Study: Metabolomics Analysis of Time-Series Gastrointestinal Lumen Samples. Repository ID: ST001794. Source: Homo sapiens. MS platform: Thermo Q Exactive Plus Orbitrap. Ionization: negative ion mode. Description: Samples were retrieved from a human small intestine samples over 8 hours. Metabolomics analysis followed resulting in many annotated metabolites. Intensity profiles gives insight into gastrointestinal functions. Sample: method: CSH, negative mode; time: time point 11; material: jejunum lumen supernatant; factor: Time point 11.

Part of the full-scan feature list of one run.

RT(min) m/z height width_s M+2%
11.96 1003.808 1.2e5 3 -
11.96 143.990 1.5e5 3 -
11.97 212.930 2.1e5 3 -
11.97 211.223 1.8e5 4 -
11.97 176.982 1.6e5 6 -
11.98 705.551 2.1e5 5 -
11.98 137.026 2.0e5 6 -
11.98 445.220 2.0e5 3 -
11.98 213.133 1.5e5 3 -
11.98 414.997 1.4e5 9 -
11.99 304.212 1.7e5 2 -
11.99 135.034 2.5e5 9 -
12.01 213.089 1.8e5 7 -
12.02 891.677 2.2e5 9 -
12.02 412.965 1.4e5 7 -
12.02 416.952 1.4e5 9 -
12.03 212.048 2.1e5 4 -
12.03 146.023 1.5e5 6 -
12.03 778.593 1.4e5 11 -
12.04 439.283 2.6e5 9 -
12.04 213.136 1.8e5 5 -
12.05 941.783 2.5e5 4 -
12.05 933.724 2.5e5 3 -
12.05 885.935 2.4e5 5 -
12.05 391.317 1.9e5 6 -
12.05 551.030 1.6e5 2 -
12.06 156.980 1.4e5 7 -
12.07 135.034 2.4e5 5 -
12.07 620.463 2.1e5 5 -
12.07 357.282 1.7e5 5 -
12.08 481.329 5.0e5 25 -
12.08 1001.806 3.4e5 3 -
12.08 820.640 2.9e5 10 -
12.08 892.680 2.3e5 6 -
12.08 934.726 2.0e5 3 -
12.08 942.786 1.9e5 4 -
12.08 886.939 1.6e5 7 -
12.08 391.147 1.3e5 6 -
12.09 379.267 4.0e5 26 -
12.09 255.153 2.1e5 2 -
12.10 372.274 2.6e5 4 -
12.10 483.326 2.3e5 7 -
12.10 389.290 1.9e5 5 -
12.10 482.332 1.8e5 7 -
12.10 1075.846 1.6e5 6 -
12.10 213.133 1.5e5 4 -
12.10 417.304 1.4e5 7 -
12.11 1116.893 3.7e5 14 -
12.11 1013.822 1.8e5 8 -
12.11 522.999 1.5e5 2 -
12.11 341.127 1.4e5 15 -
12.12 212.055 4.5e5 73 -
12.12 210.058 2.9e5 46 -
12.12 326.187 1.7e5 4 -
12.13 212.100 2.2e5 12 -
12.14 394.262 1.7e5 9 -
12.14 423.275 1.3e5 8 -
12.14 1073.844 3.4e5 8 -
12.14 1055.870 2.8e5 4 -
12.14 140.985 2.8e5 10 -
12.14 1001.803 2.1e5 2 -
12.14 220.019 1.7e5 6 -
12.14 157.010 1.6e5 4 -
12.15 1115.890 4.8e5 13 -
12.15 927.983 2.1e5 5 -
12.15 391.317 1.5e5 3 -
12.15 287.197 1.3e5 7 -
12.15 140.107 1.2e5 16 -
12.16 213.014 1.8e5 4 -
12.16 137.026 1.7e5 9 -
12.17 129.091 2.9e5 13 -
12.17 1056.872 2.3e5 10 -
12.17 1117.893 2.1e5 5 -
12.17 135.034 2.1e5 5 -
12.17 192.957 1.7e5 8 -
12.18 226.053 1.5e5 4 -
12.18 282.251 1.5e5 5 -
12.19 139.005 9.8e5 14 -
12.19 118.968 2.6e5 26 -
12.19 141.010 2.0e5 10 -
12.20 215.009 1.8e5 8 -
12.20 971.032 1.3e5 4 -
12.21 141.009 2.1e5 20 -
12.21 212.051 1.7e5 3 -
12.21 160.096 1.6e5 6 -
12.23 970.028 1.4e5 4 -
12.24 212.926 2.2e5 7 -
12.24 211.227 2.2e5 6 -
12.25 370.259 1.4e5 3 -
12.25 155.070 1.2e5 8 -
12.25 409.305 1.1e5 8 -
12.25 551.030 9.9e4 4 -
12.25 214.080 8.2e5 6 -
12.25 144.110 1.9e5 13 -
12.25 339.199 1.4e5 8 -
12.26 199.169 2.2e5 11 -
12.26 364.977 1.6e5 3 -
12.27 350.962 1.4e5 5 -
12.27 226.144 1.3e5 4 -
12.27 354.264 1.3e5 6 -
12.28 115.919 1.2e5 5 -
12.28 150.000 1.1e5 13 -
12.29 212.014 8.0e5 4 -
12.29 123.007 1.2e5 6 -
12.30 213.136 1.4e5 13 -
12.31 425.337 1.3e5 6 -
12.31 345.014 1.3e5 6 -
12.31 341.126 1.2e5 5 -
12.32 212.052 2.1e5 7 -
12.32 213.089 1.4e5 5 -
12.32 394.286 5.5e5 44 -
12.32 312.171 1.6e5 12 -
12.32 371.236 1.3e5 3 -
12.32 169.086 1.2e5 7 -
12.33 356.280 3.2e5 33 -
12.33 265.147 1.6e5 8 -
12.33 183.101 1.4e5 3 -
12.33 212.045 1.4e5 6 -
12.33 241.216 1.2e5 7 -
12.33 279.232 1.1e5 18 -
12.34 123.011 2.1e5 23 -
12.34 181.053 1.5e5 3 -
12.35 348.230 1.5e5 3 -
12.35 407.187 1.1e5 10 -
12.37 297.242 1.3e5 23 -
12.38 1025.961 7.4e5 2 39
12.38 129.054 2.2e5 24 -
12.38 232.170 1.5e5 4 -
12.38 241.106 1.4e5 10 -
12.39 126.091 4.6e5 39 -
12.39 157.086 4.1e5 31 -
12.39 507.376 2.7e5 3 -
12.39 137.026 1.8e5 13 -
12.39 405.303 1.2e5 5 -
12.39 287.968 1.2e5 7 -
12.40 212.133 9.7e5 4 -
12.40 129.091 3.7e5 18 -
12.40 417.321 2.5e5 13 -
12.40 135.034 2.3e5 24 -
12.40 290.175 2.1e5 22 -
12.40 213.014 2.0e5 6 -
12.40 352.212 2.0e5 14 -
12.41 159.101 4.3e5 29 -
12.41 215.081 9.9e4 11 -
12.42 423.275 1.1e5 3 -
12.42 411.287 1.8e5 2 -
12.42 135.044 1.2e5 8 -
12.42 252.946 1.2e5 17 -
12.42 1371.134 1.1e5 9 -
12.43 211.928 1.0e6 25 -
12.43 311.168 7.3e5 40 -
12.43 325.183 7.2e5 38 -
12.43 284.267 6.5e5 44 -
12.43 337.235 3.2e5 30 -
12.43 297.152 3.0e5 35 -
12.43 211.226 2.2e5 7 -
12.43 465.324 2.2e5 10 -
12.43 333.262 2.0e5 13 -
12.43 270.942 2.0e5 10 -
12.43 196.024 1.9e5 12 -
12.43 236.104 1.7e5 3 -
12.43 370.258 1.7e5 2 -
12.43 269.248 1.3e5 5 -
12.43 305.986 1.2e5 5 -
12.44 185.117 1.4e5 5 -
12.44 115.075 1.3e5 3 -
12.44 393.171 1.2e5 4 -
12.45 141.047 2.0e5 7 -
12.45 287.114 1.3e5 4 -
12.46 212.927 2.3e5 9 -
12.46 183.032 1.5e5 4 -
12.46 172.096 2.9e5 33 -
12.46 141.023 1.8e5 2 -
12.46 238.947 1.3e5 12 -
12.47 171.101 5.8e5 59 -
12.47 151.039 1.8e5 9 -
12.47 268.116 1.6e5 9 -
12.47 234.134 1.4e5 2 -
12.47 285.999 1.3e5 7 -
12.48 213.089 1.5e5 5 -
12.49 212.134 6.8e5 2 -
12.49 263.012 9.3e4 7 -
12.49 328.167 1.5e5 5 -
12.49 200.128 1.2e5 11 -
12.51 212.099 2.1e5 7 -
12.51 184.097 1.8e5 11 -
12.51 241.019 1.7e5 13 -
12.53 137.034 1.2e5 14 -
12.53 171.138 3.8e5 43 -
12.53 213.925 3.2e5 24 -
12.53 274.180 2.9e5 26 -
12.53 577.413 1.6e5 2 -
12.53 221.154 1.3e5 5 -
12.53 405.303 1.3e5 4 -
12.53 119.945 1.3e5 5 -
12.53 472.956 1.2e5 4 -
12.53 265.946 1.2e5 8 -
12.53 407.186 1.1e5 5 -
12.54 143.990 2.2e5 13 -
12.54 357.283 1.7e5 2 -
12.54 215.081 9.8e4 7 -
12.55 213.020 1.4e5 17 -
12.55 155.070 1.1e5 3 -
12.56 227.201 2.4e5 12 -
12.56 198.051 1.7e5 9 -
12.56 174.112 1.6e5 3 -
12.56 197.078 1.2e5 4 -
12.56 168.029 1.2e5 2 -
12.56 207.138 1.1e5 8 -
12.56 340.933 1.1e5 9 -
12.56 242.175 1.1e5 29 -
12.56 240.982 1.0e5 7 -
12.56 262.067 9.2e4 6 -
12.56 263.949 3.3e5 24 -
12.56 118.028 3.1e5 25 -
12.56 129.091 3.1e5 11 -
12.56 198.974 2.3e5 10 -
12.56 146.964 1.3e5 3 -
12.56 158.125 1.2e5 14 -
12.56 132.055 1.2e5 3 -
12.56 197.042 9.3e4 22 -
12.57 186.112 7.1e5 40 -
12.57 212.021 5.1e5 1 -
12.57 322.021 2.4e5 11 -
12.57 185.117 1.2e5 2 -
12.57 179.073 1.1e5 8 -
12.58 435.341 2.4e5 13 -
12.61 121.028 3.8e5 40 -
12.61 143.070 1.9e5 20 -
12.61 146.023 1.5e5 2 -
12.61 141.047 2.0e5 6 -
12.61 282.975 1.7e5 10 -
12.61 233.154 1.4e5 5 -
12.62 116.971 7.6e5 52 -
12.62 409.290 6.2e5 22 -
12.62 280.978 6.2e5 12 -
12.62 225.110 3.2e5 33 -
12.62 365.266 3.1e5 42 -
12.62 375.178 2.6e5 2 -
12.62 483.326 2.0e5 2 -
12.62 338.936 1.8e5 7 -
12.62 324.921 1.7e5 5 -
12.62 239.126 1.7e5 2 -
12.62 420.939 1.2e5 7 -
12.62 370.032 1.2e5 10 -
12.62 306.955 1.2e5 6 -
12.62 497.000 1.1e5 4 -
12.62 417.304 1.1e5 20 -
12.62 326.918 1.1e5 7 -
12.63 118.968 2.8e5 18 -
12.63 212.926 1.9e5 5 -
12.63 203.031 1.1e5 13 -
12.64 216.933 1.2e5 4 -
12.64 345.015 1.1e5 8 -
12.64 187.133 1.1e5 5 -
12.64 198.047 1.5e5 4 -
12.64 187.096 1.2e5 7 -
12.65 212.020 9.0e5 5 -
12.65 131.070 1.6e5 5 -
12.65 138.018 1.4e5 3 -
12.65 240.160 1.2e5 4 -
12.65 408.920 1.2e5 3 -
12.66 286.111 8.2e5 30 -
12.66 173.117 3.6e5 19 -
12.66 121.028 3.5e5 4 -
12.66 137.026 2.0e5 8 -
12.66 213.135 1.3e5 8 -
12.66 336.947 1.2e5 4 -
12.67 294.986 2.5e5 5 -
12.67 136.990 2.2e5 17 -
12.67 135.034 1.9e5 8 -
12.67 305.986 1.4e5 2 -
12.67 329.039 1.3e5 2 -
12.68 134.046 4.2e5 3 -
12.68 240.977 2.9e5 5 -
12.68 183.032 2.1e5 5 -
12.68 286.035 2.0e5 6 -
12.68 369.996 2.0e5 4 -
12.68 285.999 1.9e5 3 -
12.68 312.013 1.9e5 3 -
12.68 236.976 1.6e5 6 -
12.68 297.997 1.5e5 2 -
12.68 346.065 4.2e5 14 -
12.68 145.085 3.7e5 6 -
12.68 220.019 3.5e5 2 -
12.68 158.938 3.2e5 2 -
12.68 334.949 2.5e5 6 -
12.68 245.983 1.8e5 6 -
12.68 199.044 1.2e5 2 -
12.68 402.937 1.2e5 4 -
12.69 230.048 8.4e5 4 -
12.69 155.000 5.7e5 2 -
12.69 348.965 4.4e5 9 -
12.69 266.962 2.4e5 16 -
12.69 416.952 1.9e5 6 -
12.69 266.046 1.3e5 3 -
12.69 484.939 1.3e5 1 -
12.69 332.050 1.2e5 3 -
12.70 362.981 7.4e5 4 -
12.70 444.983 6.1e5 2 -
12.70 403.020 5.7e5 2 -
12.70 262.975 5.5e5 2 -
12.70 194.987 5.2e5 2 -
12.70 485.022 4.4e5 2 -
12.70 321.017 4.4e5 2 -
12.70 272.095 4.3e5 4 -
12.70 142.995 3.6e5 2 -
12.70 512.971 3.4e5 2 -
12.70 154.995 3.4e5 3 -
12.70 317.976 3.3e5 2 -
12.70 202.986 3.3e5 3 -
12.70 494.969 3.2e5 2 -
12.70 366.993 3.2e5 3 -
12.70 389.005 3.0e5 2 -
12.70 646.991 2.6e5 2 -
12.70 284.990 2.5e5 2 -
12.70 176.959 2.4e5 4 -
12.70 364.977 2.2e5 7 -
12.70 125.042 1.9e5 3 -
12.70 226.053 1.9e5 5 -
12.70 218.005 1.7e5 2 -
12.71 463.011 8.4e5 2 -
12.71 579.003 8.2e5 2 -
12.71 545.014 7.9e5 2 -
12.71 298.129 7.8e5 4 20
12.71 226.090 5.6e5 30 -
12.71 256.082 4.8e5 4 -
12.71 446.027 4.3e5 2 -
12.71 526.987 4.1e5 1 -
12.71 530.998 3.3e5 1 -
12.71 171.026 3.1e5 4 -
12.71 495.005 9.2e5 2 -
12.71 330.999 8.6e5 2 -
12.71 316.103 8.2e5 4 -
12.71 511.016 8.0e5 3 -
12.71 675.021 7.3e5 2 -
12.71 497.000 6.7e5 3 -
12.71 574.992 6.5e5 2 -
12.71 577.008 6.4e5 2 -
12.71 480.985 6.3e5 3 -
12.71 661.006 6.3e5 2 -
12.71 656.996 6.2e5 2 -
12.71 263.012 6.1e5 2 -
12.71 398.982 5.9e5 2 -
12.71 316.977 5.5e5 2 -
12.71 560.976 5.3e5 2 -
12.71 269.088 4.8e5 5 -
12.71 492.989 4.2e5 2 -
12.71 642.979 4.1e5 2 -
12.71 304.209 3.7e5 3 -
12.71 482.983 3.0e5 3 -
12.71 564.987 3.0e5 4 -
12.71 318.973 1.7e5 2 -
12.71 429.013 1.5e5 4 -
12.71 248.996 1.5e5 3 -
12.71 351.083 1.4e5 2 -
12.72 115.919 8.1e5 8 -
12.72 116.927 5.2e5 14 -
12.72 181.008 4.3e5 2 -
12.72 410.986 2.8e5 3 -
12.72 212.052 2.4e5 8 -
12.72 341.127 1.0e5 6 -
12.73 344.134 4.6e5 4 -
12.73 114.935 3.1e5 2 -
12.73 156.980 8.9e5 7 -
12.73 262.020 2.3e5 3 -
12.73 240.105 1.9e5 5 -
12.73 302.088 1.7e5 4 -
12.73 258.079 1.4e5 5 -
12.74 186.038 1.7e5 5 -
12.74 123.901 1.6e5 5 -
12.75 116.933 2.1e5 4 -
12.75 469.007 1.3e5 3 -
12.76 143.990 2.0e5 6 -
12.77 144.026 9.9e4 4 -
12.78 396.970 1.2e5 4 -
12.79 212.014 9.6e5 4 -
12.79 213.132 1.1e5 8 -
12.79 393.283 1.0e5 9 -
12.79 264.016 1.2e5 5 -
12.79 411.023 1.1e5 6 -
12.80 146.964 7.2e5 7 -
12.81 157.969 2.1e5 7 -
12.81 328.983 1.7e5 9 -
12.81 522.951 1.0e5 3 -
12.82 198.896 1.7e5 7 -
12.82 243.952 1.0e5 3 -
12.82 135.034 2.3e5 7 -
12.82 140.986 1.6e5 5 -
12.85 127.000 8.8e5 4 -
12.86 212.052 1.6e5 4 -
12.87 212.014 8.8e5 3 -
12.87 440.948 1.3e5 8 -
12.87 196.900 1.9e5 9 -
12.88 212.134 5.1e5 2 -
12.88 140.984 1.4e5 6 -
12.89 116.927 5.1e5 6 -
12.89 212.048 1.6e5 4 -
12.90 139.006 1.9e5 3 -
12.91 212.020 7.8e5 3 -
